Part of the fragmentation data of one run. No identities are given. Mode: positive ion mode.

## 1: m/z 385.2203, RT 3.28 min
mz,intensity
385.2201,100
86.0967,17
262.1076,17
244.0953,14
369.1682,14
93.0701,14
133.0652,12
84.0809,11
190.0869,11
81.0702,10
133.1017,10
147.1175,10
126.0917,9
121.1016,9

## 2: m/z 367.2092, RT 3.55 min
mz,intensity
367.2095,100
349.1999,5
93.0700,4
331.1906,3
133.1016,3
180.1024,3
126.0918,3
95.0857,3
327.1685,3
147.1172,3
107.0858,2
159.1172,2
351.2157,2
55.0548,2

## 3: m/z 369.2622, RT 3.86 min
mz,intensity
369.2614,100
179.0344,11
81.0701,11
95.0858,9
109.1014,8
81.0338,8
93.0701,7
121.1014,7
133.1017,7
83.0857,7
67.0546,7
111.0809,7
119.0858,6
131.0858,6

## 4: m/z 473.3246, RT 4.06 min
mz,intensity
473.3242,100
301.1552,16
327.1345,15
81.0701,15
95.0857,15
109.1014,14
121.1015,13
165.0914,12
107.0857,11
180.1021,11
93.0700,10
145.1015,9
119.0857,8
67.0546,8

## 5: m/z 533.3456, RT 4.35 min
mz,intensity
533.3459,100
383.3321,21
121.1015,20
401.3420,18
109.1015,17
91.8881,15
95.0856,14
107.0858,13
67.0546,13
413.3061,13
81.0701,12
147.1171,11
85.0649,10
145.1013,10

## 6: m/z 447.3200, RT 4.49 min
mz,intensity
447.3198,100
95.0857,14
271.2054,14
81.0701,14
121.1013,14
289.2167,12
135.1173,12
195.1386,12
93.0700,12
107.0857,11
145.1014,11
109.1014,10
133.1015,9
253.1959,8

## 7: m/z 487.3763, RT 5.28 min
mz,intensity
487.3760,100
81.0701,11
95.0857,9
121.1015,9
119.0857,7
149.0965,7
421.2924,7
109.1015,6
226.9517,6
419.2762,6
190.1348,6
123.0808,6
107.0857,6
91.8878,5

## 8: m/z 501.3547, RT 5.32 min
mz,intensity
501.3549,100
337.2714,8
109.1013,7
121.0288,7
121.1013,4
93.0700,4
91.8887,4
474.5451,4
81.0701,4
133.1016,4
149.0967,4
485.7415,4
93.0730,4
175.1120,3

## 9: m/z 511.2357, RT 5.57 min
mz,intensity
511.2350,100
95.0857,13
81.0700,13
83.0858,12
67.0546,10
109.1013,8
93.0700,8
240.2690,8
316.9806,7
165.0923,7
105.0700,7
70.0824,7
248.1686,7
168.9837,7

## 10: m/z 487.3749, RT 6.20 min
mz,intensity
487.3761,100
226.9520,14
158.9643,12
419.2531,9
91.8873,9
119.0858,8
109.1014,8
419.3898,8
90.9768,7
81.0702,7
339.7286,6
186.1917,6
216.9236,6
468.0519,6

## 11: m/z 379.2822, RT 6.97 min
mz,intensity
379.2823,100
125.0212,5
89.0598,4
99.0556,4
62.0604,4
129.0485,2
357.9703,2
246.8010,2
287.6878,2
140.9722,2
209.9362,2
68.8827,2
186.1460,2
67.9276,2

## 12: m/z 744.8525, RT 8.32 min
mz,intensity
200.9528,100
64.9778,59
336.9274,22
90.9767,11
226.9516,8
158.9641,6
404.9151,4
201.9563,2

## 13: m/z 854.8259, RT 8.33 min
mz,intensity
174.9534,100
200.9529,64
64.9778,51
310.9285,33
242.9405,22
226.9515,18
378.9162,15
90.9768,12
158.9642,12
446.9030,8
193.8655,4
828.0089,4
181.1197,4
167.8607,4

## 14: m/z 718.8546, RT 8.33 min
mz,intensity
174.9534,100
200.9530,53
64.9779,47
310.9280,33
90.9767,31
378.9158,28
242.9411,23
158.9641,21
226.9516,17
335.0615,6
204.8414,5
284.9318,5
132.1520,4
106.9656,4

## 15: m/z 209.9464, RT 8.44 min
mz,intensity
64.9779,100
64.0162,65
90.9767,16
84.9599,11
146.0303,10
117.9598,7
192.1025,5
151.0391,4
168.9199,3
128.0195,3
91.8890,3
82.0265,2
125.9866,2
70.0656,2

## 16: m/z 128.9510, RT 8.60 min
mz,intensity
87.0042,100
113.9639,65
77.9990,41
86.0065,6
84.0446,6
111.9686,5
96.0094,5
84.0809,3
77.0013,3

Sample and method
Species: Homo sapiens
Mass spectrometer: Q Exactive
Sample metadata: extract: methanol-water (1:1); method: Q Exactive, C18 reverse phase, positive mode; material form: lyophilized; material: feces; treatment: omnivore diet
Title: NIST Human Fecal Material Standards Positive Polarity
